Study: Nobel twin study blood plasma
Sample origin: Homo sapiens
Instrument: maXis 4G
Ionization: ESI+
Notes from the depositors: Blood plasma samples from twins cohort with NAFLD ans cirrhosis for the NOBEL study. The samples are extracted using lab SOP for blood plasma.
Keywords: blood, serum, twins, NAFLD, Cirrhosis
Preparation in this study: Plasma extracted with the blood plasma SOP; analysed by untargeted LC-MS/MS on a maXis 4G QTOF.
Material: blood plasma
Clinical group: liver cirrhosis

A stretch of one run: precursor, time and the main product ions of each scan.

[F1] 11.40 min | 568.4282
peakList = [
    (568.4299,100),
    (145.1011,24),
    (476.3693,22),
    (173.1318,20),
    (195.1150,19),
    (119.0850,17),
    (157.1027,16),
    (131.0851,16),
    (159.1164,14),
    (477.3671,14),
    (171.1169,13),
    (197.1386,12),
    (279.2280,12),
    (183.1173,11)
]

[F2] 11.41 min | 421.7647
peakList = [
    (337.1699,100),
    (124.9991,61),
    (339.1650,54),
    (189.0115,46),
    (239.0610,45),
    (421.7651,39),
    (184.0721,37),
    (86.0969,36),
    (170.9953,35),
    (338.1714,29),
    (174.9900,27),
    (137.1305,26),
    (102.0927,25),
    (167.0081,23)
]

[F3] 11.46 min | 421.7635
peakList = [
    (337.1672,100),
    (184.0722,68),
    (189.0091,42),
    (163.0152,39),
    (86.0975,39),
    (225.0476,38),
    (142.9984,32),
    (256.0246,32),
    (421.7608,31),
    (181.0253,29),
    (140.9978,27),
    (339.1646,24),
    (341.1550,24),
    (177.0221,23)
]

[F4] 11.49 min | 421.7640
peakList = [
    (86.0960,100),
    (337.1703,76),
    (184.0689,43),
    (169.0120,42),
    (124.9981,41),
    (140.9832,39),
    (421.7680,39),
    (163.0162,34),
    (338.1671,33),
    (191.0034,29),
    (339.1686,29),
    (185.0110,24),
    (183.0329,24),
    (189.0050,24)
]

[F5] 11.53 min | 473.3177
peakList = [
    (361.1937,100),
    (249.0669,70),
    (473.3177,67),
    (305.1320,43),
    (417.2547,42),
    (362.1970,33),
    (250.0686,20),
    (418.2613,10),
    (306.1309,8),
    (363.2038,7),
    (361.2415,6),
    (102.0927,5),
    (344.9870,5),
    (471.1848,5)
]

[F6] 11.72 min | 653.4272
peakList = [
    (391.2025,100),
    (653.4312,37),
    (389.1848,29),
    (373.1904,13),
    (392.1965,13),
    (189.0070,13),
    (229.0388,13),
    (388.2030,13),
    (650.4692,12),
    (393.1967,11),
    (394.1899,10),
    (651.4036,9),
    (255.0908,9),
    (319.1033,8)
]

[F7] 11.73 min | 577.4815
peakList = [
    (559.4720,100),
    (575.4620,60),
    (577.4892,54),
    (560.4722,38),
    (561.4856,37),
    (543.4813,35),
    (279.2287,34),
    (189.1121,28),
    (149.1322,27),
    (131.0843,26),
    (557.4582,25),
    (137.1304,22),
    (405.3766,22),
    (119.0847,21)
]

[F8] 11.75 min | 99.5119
peakList = [
    (97.0087,100),
    (88.0035,82),
    (97.9996,14),
    (78.9962,7)
]

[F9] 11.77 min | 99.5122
peakList = [
    (97.0083,100),
    (88.0030,56),
    (98.0040,15)
]

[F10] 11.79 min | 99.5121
peakList = [
    (88.0057,100),
    (97.0096,88),
    (78.9986,76),
    (89.0019,19),
    (98.0069,16),
    (97.1029,15),
    (89.9993,8)
]

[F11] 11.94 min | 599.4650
peakList = [
    (599.4677,100),
    (299.2608,40),
    (597.4432,30),
    (281.2475,15),
    (193.1588,13),
    (279.2333,12),
    (282.2526,12),
    (263.2396,11),
    (596.5958,10),
    (580.5074,9),
    (189.1679,9),
    (212.1716,9),
    (291.1206,9),
    (253.1485,8)
]

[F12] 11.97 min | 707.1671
peakList = [
    (707.1705,100),
    (184.0726,92),
    (703.5712,16),
    (704.5795,14),
    (125.0020,10),
    (225.0429,9),
    (373.1028,9),
    (357.0738,7),
    (185.0757,7),
    (207.0468,5),
    (282.0546,5),
    (266.9933,5),
    (705.5209,5),
    (355.0742,5)
]

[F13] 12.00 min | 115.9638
peakList = [
    (115.9642,100),
    (76.9423,4)
]

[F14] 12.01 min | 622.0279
peakList = [
    (619.4914,100),
    (622.0283,91),
    (620.4958,36),
    (339.2515,21),
    (540.0015,9),
    (177.1648,7),
    (338.2439,7),
    (289.9432,7),
    (267.9444,6),
    (212.9148,6),
    (340.2520,6),
    (184.0747,5),
    (227.9234,5),
    (331.9647,5)
]

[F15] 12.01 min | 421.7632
peakList = [
    (163.0150,100),
    (184.0721,95),
    (338.1653,48),
    (189.0047,45),
    (85.1003,40),
    (186.9890,34),
    (421.7645,33),
    (86.0985,31),
    (150.0273,30),
    (363.1926,28),
    (337.1786,28),
    (87.0989,27),
    (109.1007,23),
    (124.9994,23)
]

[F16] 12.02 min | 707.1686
peakList = [
    (184.0732,100),
    (707.1676,93),
    (703.5771,18),
    (704.5862,16),
    (373.0988,12),
    (225.0451,11),
    (224.0671,9),
    (372.0971,9),
    (431.0899,8),
    (371.1045,7),
    (705.5708,7),
    (633.4084,6),
    (286.0063,6),
    (86.0963,5)
]

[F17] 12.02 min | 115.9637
peakList = [
    (115.9636,100),
    (92.9439,6)
]

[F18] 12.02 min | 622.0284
peakList = [
    (622.0271,100),
    (619.4937,71),
    (620.4902,31),
    (339.2473,15),
    (540.0098,9),
    (393.9639,7),
    (186.9596,5),
    (477.9894,5),
    (619.3929,4),
    (274.9308,4),
    (618.4705,4),
    (267.9463,4),
    (193.9760,4),
    (327.2840,4)
]

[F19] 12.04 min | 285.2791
peakList = [
    (257.2481,100),
    (275.2539,59),
    (258.2501,56),
    (281.9013,32),
    (243.1545,22),
    (261.8911,21),
    (263.8998,20),
    (276.2635,20),
    (226.0852,18),
    (230.8728,16),
    (281.9396,16),
    (116.9685,15),
    (174.8616,15),
    (192.8747,15)
]

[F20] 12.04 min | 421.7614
peakList = [
    (337.1651,100),
    (184.0735,89),
    (421.7624,48),
    (149.0264,44),
    (86.0957,42),
    (174.9896,40),
    (189.0076,34),
    (191.0034,30),
    (363.1786,28),
    (340.1780,27),
    (184.9862,26),
    (339.1660,25),
    (155.0152,25),
    (338.1722,24)
]

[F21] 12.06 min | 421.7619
peakList = [
    (337.1650,100),
    (163.0136,82),
    (184.0764,69),
    (339.1615,58),
    (124.9984,54),
    (189.0054,52),
    (86.0955,51),
    (149.0240,49),
    (170.9949,43),
    (203.0172,41),
    (127.1490,39),
    (217.0330,30),
    (267.0880,29),
    (85.1008,27)
]

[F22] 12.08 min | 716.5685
peakList = [
    (184.0736,100),
    (264.2684,16),
    (698.5665,11),
    (124.9983,8),
    (86.0959,6),
    (185.0750,5),
    (699.5540,4),
    (536.5129,4),
    (518.5016,3),
    (554.5048,2),
    (282.2763,2),
    (520.5121,2),
    (369.2280,2)
]

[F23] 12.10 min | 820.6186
peakList = [
    (184.0730,100),
    (820.6216,13),
    (818.6036,11),
    (185.0766,7),
    (124.9994,5),
    (146.9825,4),
    (104.1062,3),
    (86.0952,3),
    (502.3351,2),
    (808.5794,2)
]

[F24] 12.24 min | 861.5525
peakList = [
    (184.0738,100),
    (284.0025,65),
    (471.2326,57),
    (415.1775,53),
    (527.3048,52),
    (601.5269,44),
    (602.5335,34),
    (603.5402,30),
    (605.5510,30),
    (219.1739,28),
    (858.1726,27),
    (283.0160,26),
    (163.1156,24),
    (185.0795,22)
]

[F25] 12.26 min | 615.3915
peakList = [
    (337.1709,100),
    (615.3938,67),
    (279.2323,64),
    (613.5200,41),
    (338.1772,39),
    (339.1514,38),
    (95.0862,34),
    (337.2386,34),
    (613.3431,31),
    (211.0286,29),
    (257.0599,27),
    (339.2522,26),
    (213.0496,26),
    (209.1190,23)
]

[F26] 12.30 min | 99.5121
peakList = [
    (88.0034,100),
    (97.0088,87),
    (89.0015,31),
    (78.9958,19),
    (98.0016,10),
    (83.9937,7)
]

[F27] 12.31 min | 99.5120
peakList = [
    (88.0053,100),
    (97.0102,97),
    (98.0073,31),
    (83.9961,21),
    (88.9996,17),
    (76.9347,14),
    (83.9374,10)
]

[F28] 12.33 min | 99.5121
peakList = [
    (88.0043,100),
    (97.0101,73),
    (98.0065,57),
    (89.0014,20),
    (78.9996,19)
]

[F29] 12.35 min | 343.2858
peakList = [
    (184.0733,100),
    (264.2685,79),
    (265.2696,11),
    (185.0772,10),
    (343.2841,6),
    (95.0887,5),
    (125.0013,4),
    (146.0669,4),
    (86.0933,3),
    (301.1625,3),
    (235.1749,3),
    (121.1036,3),
    (257.2682,3),
    (222.2189,3)
]

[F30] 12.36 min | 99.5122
peakList = [
    (88.0044,100),
    (97.0090,69),
    (98.0057,24),
    (78.9970,15),
    (83.9983,11),
    (75.9250,7)
]

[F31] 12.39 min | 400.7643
peakList = [
    (184.0728,100),
    (389.2570,60),
    (371.2464,31),
    (389.7594,31),
    (390.2567,24),
    (381.2505,16),
    (380.2491,11),
    (390.7571,10),
    (372.2449,9),
    (371.7540,9),
    (293.1525,9),
    (380.7552,8),
    (391.2466,7),
    (124.9989,7)
]

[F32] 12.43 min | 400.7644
peakList = [
    (184.0732,100),
    (389.2574,59),
    (380.2549,41),
    (390.2570,33),
    (389.7580,32),
    (390.7572,21),
    (371.2468,20),
    (381.2476,19),
    (294.1543,17),
    (300.1625,14),
    (124.9994,12),
    (86.0977,11),
    (301.1632,11),
    (371.7438,10)
]

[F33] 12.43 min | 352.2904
peakList = [
    (184.0736,100),
    (264.2694,73),
    (343.2865,10),
    (265.2723,10),
    (86.0966,7),
    (185.0754,7),
    (124.9998,5),
    (343.7896,4),
    (256.2663,4),
    (95.0854,3),
    (239.2345,2)
]

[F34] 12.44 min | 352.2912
peakList = [
    (184.0735,100),
    (264.2692,64),
    (343.2878,12),
    (86.0966,11),
    (265.2734,9),
    (124.9995,7),
    (256.2620,5),
    (185.0785,5),
    (85.1008,3),
    (343.7868,3)
]

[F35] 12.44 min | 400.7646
peakList = [
    (184.0734,100),
    (389.2589,76),
    (389.7534,36),
    (380.2495,32),
    (380.7526,30),
    (390.2527,27),
    (371.7447,25),
    (371.2458,24),
    (391.2535,19),
    (294.1576,16),
    (390.7558,15),
    (370.2492,13),
    (185.0688,13),
    (381.2397,11)
]

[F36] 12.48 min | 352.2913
peakList = [
    (184.0740,100),
    (264.2686,58),
    (343.2844,15),
    (265.2717,13),
    (124.9993,10),
    (185.0761,5),
    (343.7895,5),
    (86.0957,5),
    (256.2621,4),
    (239.2390,3),
    (266.2751,2),
    (85.1031,2)
]

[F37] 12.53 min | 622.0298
peakList = [
    (622.0283,100),
    (540.0056,10),
    (477.9870,5),
    (619.4475,5),
    (541.0118,4),
    (337.2513,3),
    (351.9663,3),
    (207.9187,3),
    (620.4261,3),
    (619.4984,3),
    (287.9404,3),
    (244.9249,3),
    (396.9586,3),
    (619.3878,3)
]

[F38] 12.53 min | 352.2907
peakList = [
    (184.0731,100),
    (264.2687,53),
    (343.2863,15),
    (265.2721,11),
    (124.9980,7),
    (86.0973,6),
    (185.0779,6),
    (343.7877,3),
    (85.1009,2),
    (95.0824,2)
]

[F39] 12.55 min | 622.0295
peakList = [
    (622.0287,100),
    (540.0107,12),
    (619.4985,10),
    (212.9124,8),
    (477.9947,7),
    (267.9364,7),
    (245.9429,5),
    (619.3687,5),
    (289.9440,5),
    (339.2495,5),
    (333.9512,4),
    (620.4893,4),
    (246.9172,4),
    (168.9706,4)
]

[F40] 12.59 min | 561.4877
peakList = [
    (561.4913,100),
    (559.4791,17),
    (559.5236,13),
    (277.2852,12),
    (95.0838,10),
    (541.4583,9),
    (435.3540,9),
    (405.3698,8),
    (109.0991,8),
    (321.2950,7),
    (137.1336,7),
    (449.3643,7),
    (391.3542,6),
    (119.0835,6)
]

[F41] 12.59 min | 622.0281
peakList = [
    (622.0256,100),
    (619.4927,67),
    (620.4941,35),
    (540.0084,20),
    (339.2534,16),
    (289.9445,11),
    (343.2169,9),
    (212.9129,9),
    (336.9496,8),
    (311.9535,7),
    (619.4117,7),
    (246.9240,7),
    (228.9088,6),
    (603.4251,6)
]

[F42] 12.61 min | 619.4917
peakList = [
    (619.4940,100),
    (339.2517,51),
    (616.5746,17),
    (617.3935,15),
    (321.2458,15),
    (558.0111,10),
    (351.9633,10),
    (540.0062,9),
    (477.9888,9),
    (617.5526,9),
    (415.9689,8),
    (615.5978,8),
    (339.1771,7),
    (331.9509,7)
]

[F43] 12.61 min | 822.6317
peakList = [
    (184.0734,100),
    (305.9782,15),
    (822.6425,13),
    (185.0799,7),
    (820.6167,7),
    (125.0003,6),
    (86.0949,5),
    (818.6017,4),
    (819.6092,4),
    (808.5729,4),
    (186.0796,2),
    (306.9814,2)
]

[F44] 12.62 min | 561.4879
peakList = [
    (561.4920,100),
    (559.5098,29),
    (559.4642,24),
    (558.4645,18),
    (543.4828,15),
    (419.3925,12),
    (315.2278,10),
    (559.3936,10),
    (161.1306,10),
    (245.1980,10),
    (291.2284,10),
    (121.1003,9),
    (95.0845,8),
    (135.1139,8)
]

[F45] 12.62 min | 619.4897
peakList = [
    (619.4896,100),
    (540.0085,19),
    (616.5775,17),
    (617.4111,15),
    (331.9563,14),
    (475.9941,12),
    (269.9356,11),
    (617.5870,11),
    (339.2509,11),
    (189.0034,9),
    (353.9614,9),
    (184.0724,7),
    (238.9686,7),
    (351.9543,7)
]

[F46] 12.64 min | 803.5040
peakList = [
    (184.0736,100),
    (283.9982,15),
    (146.9804,10),
    (265.9894,7),
    (799.6660,6),
    (785.4886,5),
    (86.0953,5),
    (124.9992,5),
    (285.0017,4),
    (800.6512,4),
    (801.6914,3),
    (185.0760,3),
    (800.5881,3),
    (520.5082,3)
]

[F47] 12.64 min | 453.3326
peakList = [
    (453.3351,100),
    (451.2769,33),
    (187.0405,26),
    (172.9908,19),
    (293.1750,16),
    (363.7913,16),
    (433.4038,15),
    (124.0830,12),
    (450.7461,12),
    (117.0683,12),
    (266.9675,12),
    (389.7638,11),
    (439.7162,11),
    (317.1693,11)
]

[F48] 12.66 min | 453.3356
peakList = [
    (187.0357,100),
    (450.2917,44),
    (319.0962,21),
    (419.6861,21),
    (420.1928,20),
    (450.8087,19),
    (283.1338,19),
    (432.0117,18),
    (83.0865,17),
    (97.0984,17),
    (141.0246,17),
    (349.6548,17),
    (427.3252,17),
    (364.1909,16)
]

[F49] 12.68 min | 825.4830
peakList = [
    (184.0731,100),
    (305.9810,13),
    (825.4883,13),
    (822.6303,12),
    (185.0773,7),
    (823.6393,7),
    (104.1060,5),
    (86.0969,4),
    (810.5995,4),
    (186.0783,3),
    (125.0011,3),
    (306.9799,3),
    (823.4892,2),
    (808.5838,2)
]

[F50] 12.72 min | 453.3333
peakList = [
    (453.3336,100),
    (187.0360,82),
    (188.0387,10),
    (205.0452,7),
    (174.1884,7),
    (421.2165,6),
    (450.2841,6),
    (327.1228,6),
    (451.2856,6),
    (321.0161,5),
    (203.0153,5),
    (123.1167,4),
    (353.0545,4),
    (381.8022,4)
]

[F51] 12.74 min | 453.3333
peakList = [
    (453.3364,100),
    (187.0372,67),
    (188.0388,9),
    (115.9607,5),
    (450.2670,4),
    (451.2173,4),
    (451.3110,3),
    (205.0490,3),
    (173.1543,3),
    (181.0519,3),
    (287.1517,3),
    (171.8689,3),
    (258.1209,3),
    (225.2191,3)
]

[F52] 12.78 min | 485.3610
peakList = [
    (485.3584,100),
    (468.3679,76),
    (467.3569,28),
    (441.3737,20),
    (151.9768,20),
    (238.0793,18),
    (209.0784,16),
    (284.0985,16),
    (437.9875,15),
    (334.2028,15),
    (123.0406,14),
    (391.0956,14),
    (443.3807,14),
    (175.1513,14)
]

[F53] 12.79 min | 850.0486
peakList = [
    (184.0733,100),
    (807.9963,60),
    (850.0500,13),
    (847.6412,9),
    (185.0726,9),
    (319.9334,9),
    (299.9311,8),
    (305.9768,7),
    (86.0959,7),
    (104.1028,7),
    (675.9873,6),
    (424.2148,6),
    (227.9281,6),
    (236.9590,6)
]

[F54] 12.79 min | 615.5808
peakList = [
    (615.5802,100),
    (613.3442,8),
    (613.5128,5),
    (143.1077,4),
    (170.9951,4),
    (613.2835,4),
    (293.1419,4),
    (300.0823,4),
    (193.0248,4),
    (129.0728,3),
    (180.0767,3),
    (299.1438,3),
    (539.4426,3),
    (182.0989,3)
]

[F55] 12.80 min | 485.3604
peakList = [
    (485.3588,100),
    (467.3510,35),
    (219.0610,31),
    (483.3795,26),
    (468.3674,23),
    (179.1028,17),
    (288.8700,16),
    (184.0698,15),
    (441.3697,13),
    (180.1095,12),
    (385.8198,12),
    (149.0214,12),
    (165.0871,12),
    (189.1650,12)
]

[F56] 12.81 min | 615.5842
peakList = [
    (615.5794,100),
    (613.3101,7),
    (613.3646,7),
    (246.2360,6),
    (185.9428,5),
    (187.0041,5),
    (191.0017,5),
    (219.0638,5),
    (613.4880,5),
    (309.9331,4),
    (583.4661,4),
    (157.9803,4),
    (277.0663,4),
    (297.1409,4)
]

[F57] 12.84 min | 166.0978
peakList = [
    (124.0862,100),
    (125.0833,33),
    (138.1065,12),
    (109.0750,11),
    (131.0377,11),
    (123.1203,10),
    (80.9446,9),
    (121.1016,8),
    (84.0239,7),
    (118.9475,7),
    (121.1332,4),
    (80.0467,4)
]

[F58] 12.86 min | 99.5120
peakList = [
    (97.0095,100),
    (88.0054,78),
    (98.0088,26),
    (82.0637,21),
    (79.9964,21)
]

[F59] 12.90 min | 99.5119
peakList = [
    (97.0076,100),
    (88.9999,20),
    (83.9952,17),
    (88.0047,17),
    (98.0044,15),
    (79.0001,13)
]

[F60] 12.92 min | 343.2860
peakList = [
    (184.0751,100),
    (264.2693,44),
    (325.2528,22),
    (194.9648,18),
    (265.2654,17),
    (267.1246,15),
    (99.0465,15),
    (87.0450,13),
    (305.2159,13),
    (309.1097,13),
    (109.0752,12),
    (126.1379,11),
    (249.1454,11),
    (111.1180,11)
]

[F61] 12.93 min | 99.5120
peakList = [
    (97.0089,100),
    (88.0040,61),
    (78.9979,19),
    (83.9962,11),
    (94.9445,9),
    (98.0068,5)
]

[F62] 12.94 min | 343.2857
peakList = [
    (264.2676,100),
    (184.0718,83),
    (343.2820,15),
    (93.0101,14),
    (251.9171,13),
    (200.1986,13),
    (255.0823,13),
    (233.1351,10),
    (95.0852,10),
    (132.9755,10),
    (152.0685,10),
    (256.2533,10),
    (261.8673,10),
    (265.2762,10)
]

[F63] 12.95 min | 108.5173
peakList = [
    (92.0519,100)
]

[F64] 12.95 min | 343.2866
peakList = [
    (184.0734,100),
    (264.2689,42),
    (265.2712,29),
    (341.1995,21),
    (261.8967,17),
    (341.1574,14),
    (243.8895,10),
    (236.2387,10),
    (309.1567,10),
    (325.2245,10),
    (234.0722,8),
    (186.0861,7),
    (242.0653,7),
    (257.2732,7)
]

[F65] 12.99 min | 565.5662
peakList = [
    (310.3094,100),
    (282.2778,89),
    (565.5700,55),
    (283.2808,34),
    (311.3128,18),
    (281.2938,16),
    (309.3263,16),
    (562.4877,10),
    (327.3340,8),
    (299.3071,8),
    (563.4944,7),
    (312.3210,6),
    (284.2845,3),
    (547.5520,3)
]

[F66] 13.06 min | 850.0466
peakList = [
    (808.0031,100),
    (184.0714,49),
    (850.0412,23),
    (808.9863,14),
    (227.9300,13),
    (124.9974,9),
    (675.9742,9),
    (431.9434,9),
    (299.9256,9),
    (228.9090,7),
    (543.9667,7),
    (305.9772,7),
    (243.9483,6),
    (281.0501,6)
]

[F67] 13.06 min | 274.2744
peakList = [
    (274.2766,100),
    (88.0749,8),
    (106.0869,7),
    (256.2612,6),
    (156.9061,6),
    (176.0841,5),
    (192.1027,5),
    (167.1403,5),
    (183.1144,5),
    (217.1106,5),
    (257.2622,5),
    (117.9576,4),
    (271.3049,3),
    (255.1249,3)
]

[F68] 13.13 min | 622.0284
peakList = [
    (622.0293,100),
    (540.0123,5),
    (558.0134,4),
    (455.9796,4),
    (290.9336,3),
    (477.9975,3),
    (227.9251,3),
    (228.9138,3),
    (246.9160,3),
    (351.9578,3),
    (243.9407,2),
    (291.9285,2),
    (476.0003,2),
    (314.0712,2)
]

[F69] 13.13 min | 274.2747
peakList = [
    (274.2715,100),
    (119.0853,15),
    (256.2626,13),
    (253.1389,11),
    (115.1141,10),
    (136.0647,10),
    (160.0734,9),
    (231.1508,9),
    (102.0900,8),
    (129.0678,8),
    (189.1264,8),
    (232.1330,8),
    (229.1889,7),
    (239.2319,7)
]

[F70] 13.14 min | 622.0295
peakList = [
    (622.0290,100),
    (540.0121,8),
    (619.4871,5),
    (620.4473,5),
    (351.9559,5),
    (164.9586,4),
    (619.3989,4),
    (558.0289,4),
    (287.9455,4),
    (619.1519,4),
    (413.9786,3),
    (243.9431,3),
    (393.9647,3),
    (415.9689,3)
]

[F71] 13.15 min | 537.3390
peakList = [
    (537.3434,100),
    (282.2732,12),
    (426.7965,9),
    (363.7984,8),
    (263.1508,7),
    (435.2243,7),
    (408.7971,6),
    (519.4899,6),
    (119.0860,6),
    (368.1376,6),
    (465.2464,6),
    (489.7987,6),
    (160.9776,5),
    (355.0826,5)
]

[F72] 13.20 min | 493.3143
peakList = [
    (493.3164,100),
    (266.2856,13),
    (80.9484,10),
    (491.3024,10),
    (363.7827,9),
    (235.1077,9),
    (247.0984,7),
    (237.1104,7),
    (158.9740,6),
    (323.0081,6),
    (212.0258,6),
    (215.7807,6),
    (187.0394,5),
    (201.0986,5)
]

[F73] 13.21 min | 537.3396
peakList = [
    (537.3402,100),
    (489.8135,14),
    (282.2821,10),
    (172.8601,9),
    (507.8112,7),
    (303.2433,6),
    (318.7953,6),
    (505.8242,6),
    (262.8552,6),
    (535.3599,5),
    (490.8027,5),
    (234.1977,5),
    (519.4851,5),
    (148.0362,5)
]

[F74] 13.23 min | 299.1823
peakList = [
    (299.1781,100),
    (195.1001,12),
    (242.8577,12),
    (233.8894,11),
    (293.9929,11),
    (257.1286,11),
    (280.2322,10),
    (240.1022,10),
    (155.0782,10),
    (257.2444,9),
    (214.1096,9),
    (265.2502,9),
    (141.0887,9),
    (158.9645,7)
]

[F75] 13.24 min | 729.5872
peakList = [
    (184.0732,100),
    (726.5639,13),
    (729.5894,10),
    (337.2783,5),
    (392.2878,5),
    (543.4986,4),
    (185.0780,4),
    (124.9994,4),
    (727.5729,4),
    (86.0972,4),
    (587.5446,4),
    (685.4590,3),
    (339.2993,3),
    (667.4954,3)
]

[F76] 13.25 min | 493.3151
peakList = [
    (493.3115,100),
    (491.2924,12),
    (249.2722,9),
    (90.9806,9),
    (166.0919,9),
    (172.8621,8),
    (352.1343,8),
    (169.0828,8),
    (185.0781,8),
    (281.8638,7),
    (197.0766,7),
    (273.0949,7),
    (484.6929,7),
    (205.2034,7)
]

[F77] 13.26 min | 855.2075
peakList = [
    (855.2061,100),
    (371.1027,26),
    (184.0766,26),
    (299.0627,25),
    (356.0726,14),
    (360.0308,13),
    (372.1034,13),
    (355.0709,13),
    (285.0125,12),
    (146.9824,12),
    (266.9980,12),
    (809.0010,11),
    (300.0571,11),
    (357.0649,10)
]

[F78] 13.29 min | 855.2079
peakList = [
    (855.2067,100),
    (371.1006,36),
    (355.0677,31),
    (356.0692,22),
    (223.0645,18),
    (373.0971,16),
    (372.1054,16),
    (184.0727,16),
    (299.0639,14),
    (357.0659,14),
    (225.0432,13),
    (285.0086,11),
    (149.0432,10),
    (359.0328,10)
]

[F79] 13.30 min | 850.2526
peakList = [
    (355.0706,100),
    (371.1022,91),
    (299.0627,61),
    (285.0067,60),
    (359.0267,59),
    (223.0623,44),
    (808.0090,43),
    (281.0529,43),
    (356.0720,40),
    (207.0319,37),
    (225.0442,37),
    (266.9958,32),
    (372.0974,31),
    (429.0944,31)
]

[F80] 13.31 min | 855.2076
peakList = [
    (855.2075,100),
    (372.1024,20),
    (373.0959,19),
    (184.0740,19),
    (299.0631,15),
    (371.1057,14),
    (356.0726,13),
    (355.0682,12),
    (283.9962,10),
    (146.9826,9),
    (149.0471,9),
    (285.0010,8),
    (357.0697,7),
    (86.0929,7)
]

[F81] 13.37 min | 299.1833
peakList = [
    (299.1826,100),
    (297.1739,9),
    (146.0547,7),
    (282.2348,7),
    (243.0765,7),
    (123.0813,7),
    (164.9672,7),
    (232.0800,6),
    (267.0065,4),
    (258.0821,4),
    (297.2901,4),
    (187.1456,3)
]

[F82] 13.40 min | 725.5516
peakList = [
    (184.0734,100),
    (361.2744,40),
    (725.5604,39),
    (583.4956,20),
    (542.4893,16),
    (685.4355,13),
    (543.4949,13),
    (337.2773,11),
    (364.2657,9),
    (86.0957,8),
    (587.5441,7),
    (663.4429,7),
    (362.2816,6),
    (664.4589,6)
]

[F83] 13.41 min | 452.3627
peakList = [
    (452.3694,100),
    (450.2914,80),
    (449.2810,42),
    (450.1778,29),
    (187.0351,28),
    (111.0392,22),
    (408.3981,19),
    (449.7262,19),
    (450.2494,19),
    (82.9452,18),
    (172.8604,18),
    (449.3969,17),
    (429.7032,16),
    (227.0463,15)
]

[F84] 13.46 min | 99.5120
peakList = [
    (97.0089,100),
    (99.5115,61),
    (88.0031,32),
    (90.5074,20),
    (79.9945,14),
    (91.5059,10)
]

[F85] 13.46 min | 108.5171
peakList = [
    (83.0598,100),
    (80.0458,43)
]

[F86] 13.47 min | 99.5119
peakList = [
    (97.0095,100),
    (88.0046,78),
    (78.9991,25),
    (93.0018,25),
    (79.9967,23),
    (98.0054,22),
    (82.0261,15)
]

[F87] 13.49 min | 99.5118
peakList = [
    (97.0099,100),
    (88.0039,66),
    (93.0013,11),
    (98.0061,10)
]

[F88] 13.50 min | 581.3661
peakList = [
    (581.3659,100),
    (579.3561,10),
    (299.1446,10),
    (133.0979,8),
    (169.0988,7),
    (193.1231,7),
    (101.0710,7),
    (190.9045,7),
    (186.0903,7),
    (241.1928,7),
    (579.4117,7),
    (214.1234,6),
    (281.2699,6),
    (537.4671,6)
]

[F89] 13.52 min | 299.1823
peakList = [
    (299.1823,100),
    (253.1758,16),
    (80.9504,12),
    (182.1710,8),
    (111.0712,8),
    (260.1573,7),
    (195.1499,7),
    (153.9823,6),
    (118.0445,6),
    (233.8995,5),
    (282.0850,5),
    (90.9745,5),
    (162.9063,5),
    (242.0822,5)
]

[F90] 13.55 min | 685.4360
peakList = [
    (685.4351,100),
    (101.0694,18),
    (683.3947,10),
    (303.1686,9),
    (533.7659,8),
    (284.8278,7),
    (353.1297,7),
    (207.0298,7),
    (625.2488,7),
    (639.7265,7),
    (283.1942,6),
    (200.1083,6),
    (439.1436,6),
    (683.5129,6)
]

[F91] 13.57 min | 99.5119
peakList = [
    (97.0076,100),
    (98.0065,46),
    (83.9959,43),
    (79.9973,40),
    (88.0004,27)
]
